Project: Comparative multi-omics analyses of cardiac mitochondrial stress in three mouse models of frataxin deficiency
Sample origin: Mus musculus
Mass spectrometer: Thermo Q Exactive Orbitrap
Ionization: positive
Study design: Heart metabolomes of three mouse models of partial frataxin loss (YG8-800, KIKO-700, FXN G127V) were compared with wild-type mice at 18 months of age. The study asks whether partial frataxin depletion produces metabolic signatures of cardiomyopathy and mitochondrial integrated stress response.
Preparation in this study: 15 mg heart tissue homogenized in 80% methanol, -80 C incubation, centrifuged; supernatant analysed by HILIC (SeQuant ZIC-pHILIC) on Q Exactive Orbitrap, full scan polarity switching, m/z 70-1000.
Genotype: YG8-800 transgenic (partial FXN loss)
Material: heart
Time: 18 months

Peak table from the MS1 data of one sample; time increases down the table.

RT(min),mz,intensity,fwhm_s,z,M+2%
18.02,137.046,7.2e4,7,-,-
18.02,133.074,7.2e4,5,-,-
18.04,206.077,3.2e5,8,-,-
18.04,162.112,2.3e5,5,-,-
18.04,204.123,1.4e5,7,-,-
18.04,225.072,1.3e5,8,-,-
18.04,183.061,1.1e5,10,-,-
18.04,229.154,1.1e5,5,-,-
18.04,166.051,7.2e4,15,-,-
18.04,206.027,6.1e4,8,-,-
18.04,247.003,4.6e4,8,-,-
18.04,208.075,4.3e4,10,-,-
18.07,222.055,2.3e5,11,1,-
18.07,98.071,1.2e5,11,-,-
18.07,241.049,1.0e5,11,-,-
18.07,222.005,5.6e4,10,-,-
18.07,181.014,5.1e4,11,-,-
18.07,99.079,3.0e4,11,-,-
18.09,199.039,5.7e4,15,-,-
18.09,266.088,4.1e4,22,-,-
18.11,246.109,6.7e4,21,-,-
18.20,156.005,6.1e4,26,-,-
18.20,211.096,5.9e4,366,-,-
18.25,173.021,3.4e4,34,-,-
18.30,156.990,7.5e4,21,-,-
18.32,327.007,6.5e4,368,-,-
18.32,287.221,4.2e4,34,-,-
18.34,348.070,3.2e5,34,1,-
18.34,329.005,6.2e4,265,-,-
18.34,268.103,6.0e4,21,-,-
18.36,180.159,4.4e5,307,1,-
18.36,304.248,1.1e5,35,1,-
18.39,182.009,3.6e4,37,-,-
18.43,107.967,1.3e5,26,-,-
18.43,233.914,1.2e5,10,-,-
18.43,130.966,9.9e4,12,-,-
18.43,235.913,9.8e4,10,-,-
18.43,145.985,3.7e4,19,-,-
18.43,132.964,3.6e4,19,-,-
18.46,164.136,2.0e5,250,-,-
18.46,462.146,9.1e4,35,1,27
18.48,192.944,3.1e4,18,-,-
18.50,146.980,4.1e5,20,-,-
18.50,372.318,2.3e5,39,1,-
18.50,227.925,5.8e4,21,-,-
18.50,178.143,3.6e4,39,-,-
18.52,388.341,3.8e5,158,1,-
18.52,222.000,8.3e4,28,-,-
18.52,239.138,8.2e4,30,1,-
18.52,120.023,4.3e4,23,-,-
18.52,279.159,4.2e4,39,-,-
18.52,186.185,4.2e4,435,-,-
18.52,172.096,3.5e4,33,-,-
18.52,456.857,3.2e4,18,-,-
18.52,185.050,2.9e4,18,-,-
18.55,311.944,3.1e4,17,-,-
18.55,331.944,3.0e4,18,-,-
18.57,142.948,4.1e5,29,-,-
18.57,391.283,3.4e5,39,-,-
18.57,227.060,3.1e5,29,1,-
18.57,203.060,2.1e5,26,1,-
18.57,204.044,1.9e5,22,-,-
18.57,234.077,1.7e5,34,-,-
18.57,164.930,1.7e5,27,-,-
18.57,198.001,1.2e5,26,-,-
18.57,428.036,8.6e4,26,-,-
18.57,262.906,7.0e4,23,-,-
18.57,275.978,6.0e4,26,-,-
18.57,454.869,5.8e4,17,-,-
18.57,216.011,5.7e4,26,-,-
18.57,187.029,5.4e4,12,-,-
18.57,432.887,5.0e4,17,-,-
18.57,180.044,4.7e4,22,-,-
18.57,215.016,4.6e4,18,-,-
18.57,351.937,4.5e4,19,-,-
18.57,298.944,4.4e4,17,-,-
18.57,240.924,3.8e4,23,-,-
18.57,375.937,3.7e4,12,-,-
18.57,346.981,3.5e4,19,-,-
18.57,293.988,3.4e4,19,-,-
18.57,246.055,3.3e4,17,-,-
18.57,233.967,3.2e4,24,-,-
18.59,170.096,7.8e4,34,-,-
18.59,240.011,5.7e4,31,-,-
18.59,374.903,5.2e4,18,-,-
18.62,159.157,1.1e5,39,-,-
18.64,162.112,1.7e5,8,-,-
18.64,229.154,9.0e4,8,-,-
18.64,153.064,7.6e4,21,-,-
18.66,166.051,5.9e4,10,-,-
18.68,173.985,3.7e5,9,-,-
18.68,158.012,1.7e5,34,-,-
18.68,154.061,1.7e5,8,-,-
18.68,113.964,1.3e5,12,-,-
18.68,214.987,1.3e5,12,-,-
18.68,154.990,1.1e5,10,-,-
18.68,195.005,1.1e5,8,-,-
18.68,153.979,8.4e4,8,-,-
18.68,187.004,6.5e4,6,-,-
18.68,199.975,5.7e4,9,-,-
18.68,121.966,5.3e4,24,-,-
18.68,146.961,4.8e4,6,-,-
18.68,234.956,4.1e4,6,-,-
18.68,202.004,3.9e4,5,-,-
18.68,215.011,3.9e4,6,-,-
18.68,144.032,3.5e4,7,-,-
18.68,156.969,3.4e4,5,-,-
18.74,190.987,4.9e4,8,-,-
18.81,154.977,4.7e5,20,-,-
18.81,159.970,3.2e5,20,-,-
18.81,175.001,2.8e5,21,-,-
18.81,115.964,1.6e5,20,-,-
18.81,200.023,1.5e5,32,-,-
18.81,104.034,1.5e5,23,-,-
18.81,184.045,1.2e5,13,-,-
18.81,170.042,8.7e4,20,-,-
18.81,201.975,8.1e4,10,-,-
18.81,99.074,8.1e4,33,-,-
18.81,156.038,7.0e4,20,-,-
18.81,104.107,6.8e4,28,-,-
18.81,133.974,6.6e4,19,-,-
18.81,158.996,6.3e4,24,-,-
18.81,151.047,5.7e4,24,-,-
18.81,146.045,5.3e4,27,-,-
18.81,133.097,5.1e4,14,-,-
18.81,153.085,4.5e4,12,-,-
18.81,99.066,4.1e4,8,-,-
18.81,233.064,3.9e4,8,-,-
18.81,158.972,3.5e4,9,-,-
18.83,196.004,4.6e5,25,-,-
18.83,199.999,6.3e4,23,-,-
18.83,136.050,6.1e4,5,-,-
18.83,86.071,5.0e4,24,-,-
18.85,175.985,3.1e5,22,-,-
18.85,154.061,2.8e5,11,-,-
18.85,142.035,2.5e5,26,-,-
18.85,139.988,1.1e5,20,-,-
18.85,197.053,1.1e5,21,-,-
18.85,142.050,1.0e5,26,-,-
18.85,116.034,9.6e4,23,-,-
18.85,392.287,9.5e4,26,-,-
18.85,228.098,8.5e4,13,-,-
18.85,196.072,7.8e4,21,-,-
18.85,281.099,6.6e4,25,-,-
18.85,190.072,6.4e4,26,-,-
18.85,117.959,6.2e4,9,-,-
18.85,112.967,5.9e4,18,-,-
18.85,217.011,5.9e4,15,-,-
18.85,136.067,5.7e4,14,-,-
18.85,161.967,5.2e4,5,-,-
18.85,157.022,5.0e4,16,-,-
18.85,156.005,4.9e4,24,-,-
18.85,236.064,4.6e4,11,-,-
18.85,142.069,4.3e4,15,-,-
18.85,168.069,4.0e4,14,-,-
18.85,147.040,3.7e4,13,-,-
18.85,145.080,3.7e4,8,-,-
18.85,224.103,3.5e4,9,-,-
18.85,129.085,3.4e4,10,-,-
18.87,124.024,2.4e5,26,-,-
18.87,284.098,1.8e5,26,-,-
18.87,172.988,1.2e5,22,-,-
18.87,98.975,1.2e5,21,-,-
18.87,177.980,1.2e5,21,-,-
18.87,126.016,1.2e5,21,-,-
18.87,176.996,1.1e5,20,-,-
18.87,181.083,1.1e5,26,-,-
18.87,202.994,8.8e4,23,-,-
18.87,152.057,7.9e4,28,-,-
18.87,182.067,7.1e4,26,-,-
18.87,136.056,5.5e4,26,-,-
18.87,250.093,5.4e4,26,-,-
18.87,141.983,4.7e4,19,-,-
18.87,282.083,3.9e4,11,-,-
18.87,349.073,3.8e4,8,-,-
18.87,536.165,2.9e4,14,-,-
18.89,134.045,1.1e5,24,-,-
18.89,92.034,5.0e4,23,-,-
18.89,463.147,3.7e4,8,-,-
18.93,100.063,2.5e5,13,-,-
18.93,99.079,2.3e5,13,-,-
18.93,82.052,1.3e5,11,-,-
18.93,84.081,3.2e4,9,-,-
18.96,151.024,7.6e4,20,-,-
18.98,173.005,7.6e4,18,-,-
18.98,168.050,5.7e4,22,-,-
19.00,119.081,5.2e5,25,-,-
19.00,127.086,4.6e5,25,-,-
19.00,145.097,3.1e5,24,-,-
19.00,87.092,2.7e5,6,-,-
19.00,126.102,2.3e5,26,-,-
19.00,167.042,2.3e5,21,-,-
19.00,85.040,2.2e5,28,-,-
19.00,175.071,1.8e5,21,-,-
19.00,201.098,1.7e5,21,-,-
19.00,128.118,1.7e5,16,-,-
19.00,173.092,1.6e5,24,-,-
19.00,161.092,1.6e5,21,-,-
19.00,188.103,1.4e5,21,-,-
19.00,166.061,1.3e5,16,-,-
